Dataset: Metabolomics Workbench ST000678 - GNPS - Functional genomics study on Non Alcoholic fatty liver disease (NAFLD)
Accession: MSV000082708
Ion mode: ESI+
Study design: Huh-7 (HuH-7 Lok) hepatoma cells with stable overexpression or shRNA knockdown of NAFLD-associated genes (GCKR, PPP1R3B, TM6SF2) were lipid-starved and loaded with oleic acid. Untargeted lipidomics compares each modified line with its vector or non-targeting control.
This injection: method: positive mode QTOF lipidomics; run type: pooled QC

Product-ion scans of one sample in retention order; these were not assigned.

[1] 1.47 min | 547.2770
[547.278 100]
[530.376 79]
[529.399 3]
[529.357 8]
[512.364 2]
[487.230 2]
[427.181 2]
[413.196 4]
[413.185 2]
[404.260 2]
[404.238 10]
[403.233 6]
[383.136 3]
[336.261 4]
[318.253 3]
[316.189 4]
[292.236 11]
[291.237 5]
[272.163 2]
[248.213 3]
[247.201 3]
[235.130 3]
[221.140 2]
[210.115 2]
[185.080 2]
[185.070 2]
[184.073 20]
[178.118 2]
[177.109 2]
[165.089 5]
[133.088 8]
[133.062 2]
[121.067 3]
[119.086 8]
[89.059 2]
[59.063 7]

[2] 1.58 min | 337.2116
[337.213 59]
[320.282 3]
[279.094 4]
[254.155 2]
[59.062 100]

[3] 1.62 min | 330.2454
[330.244 100]
[313.307 1]
[313.223 6]
[313.211 3]
[313.143 46]
[295.236 1]
[295.220 2]
[289.169 1]
[289.151 1]
[284.245 6]
[267.208 1]
[263.237 1]
[257.252 3]
[250.255 1]
[247.905 1]
[241.204 3]
[239.077 2]
[226.251 9]
[205.083 25]
[149.130 1]
[149.023 51]
[133.106 1]
[117.066 1]
[101.043 2]
[95.084 1]
[91.055 31]
[65.039 1]
[57.076 2]
[55.055 1]

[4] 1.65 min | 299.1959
[299.194 100]
[282.275 9]
[281.272 3]
[281.208 6]
[281.183 1]
[257.962 1]
[257.188 7]
[257.153 4]
[243.074 3]
[243.060 13]
[240.028 9]
[239.140 1]
[225.147 3]
[213.120 5]
[198.110 10]
[197.105 4]
[187.000 54]
[156.100 14]
[156.070 8]
[151.028 4]
[150.022 4]
[140.071 2]
[135.116 5]
[130.937 38]
[114.059 4]
[96.951 9]
[96.045 6]
[88.114 2]
[59.063 8]
[57.071 2]

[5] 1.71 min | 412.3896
[412.389 100]
[370.184 2]
[352.220 4]
[352.198 3]
[294.199 8]
[293.179 25]
[128.950 1]
[89.056 2]
[88.115 1]
[59.063 23]

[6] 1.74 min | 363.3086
[363.306 100]
[328.230 11]
[322.195 9]
[318.952 5]
[281.177 35]
[281.159 11]
[278.237 8]
[251.043 30]
[242.949 2]
[215.026 6]
[197.097 2]
[195.120 67]
[151.094 3]
[149.025 14]
[139.039 3]
[134.090 1]
[133.086 9]
[133.078 1]
[121.019 4]
[89.061 15]
[59.067 13]

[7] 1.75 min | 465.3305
[465.333 100]
[407.221 1]
[405.214 1]
[331.145 5]
[301.141 3]
[281.116 1]
[237.167 1]
[235.147 12]
[225.067 2]
[220.126 5]
[142.130 1]
[129.069 1]
[119.085 2]
[103.129 1]
[59.063 29]

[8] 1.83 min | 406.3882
[406.386 59]
[389.227 21]
[389.123 18]
[371.268 7]
[371.198 3]
[355.069 6]
[324.288 6]
[323.209 3]
[308.300 28]
[297.089 7]
[281.039 4]
[207.039 8]
[207.025 2]
[201.051 6]
[195.122 5]
[169.088 4]
[157.014 6]
[149.024 3]
[128.121 4]
[127.083 3]
[88.112 100]

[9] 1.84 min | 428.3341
[428.333 100]
[411.340 6]
[411.316 94]
[411.290 18]
[411.264 4]
[411.160 6]
[410.346 11]
[410.297 6]
[409.996 9]
[393.328 6]
[393.249 24]
[387.289 5]
[383.336 4]
[383.220 12]
[375.356 7]
[370.374 11]
[368.027 11]
[327.220 10]
[309.280 76]
[271.151 88]
[261.229 12]
[209.118 12]
[165.158 5]
[165.093 36]
[146.025 4]
[133.084 9]
[121.063 20]
[119.085 4]
[119.052 4]
[118.037 3]
[109.100 5]
[102.125 4]
[88.112 16]
[85.105 10]
[83.087 4]
[59.062 58]

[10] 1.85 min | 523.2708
[523.269 100]
[505.364 2]
[505.340 4]
[394.350 1]
[340.297 1]
[185.076 3]
[184.072 13]
[105.115 1]
[104.107 2]
[59.062 16]

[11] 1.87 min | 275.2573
[275.261 100]
[258.074 55]
[257.260 35]
[256.969 78]
[219.167 43]
[163.111 25]
[154.977 43]
[107.083 20]
[107.071 15]
[88.119 5]
[86.058 9]
[57.074 7]

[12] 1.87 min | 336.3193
[336.322 100]
[319.288 68]
[301.291 11]
[175.150 2]
[169.156 2]
[161.133 2]
[151.096 75]
[133.085 6]
[109.101 3]
[95.085 3]
[89.061 15]
[81.071 2]
[69.072 2]
[55.058 2]
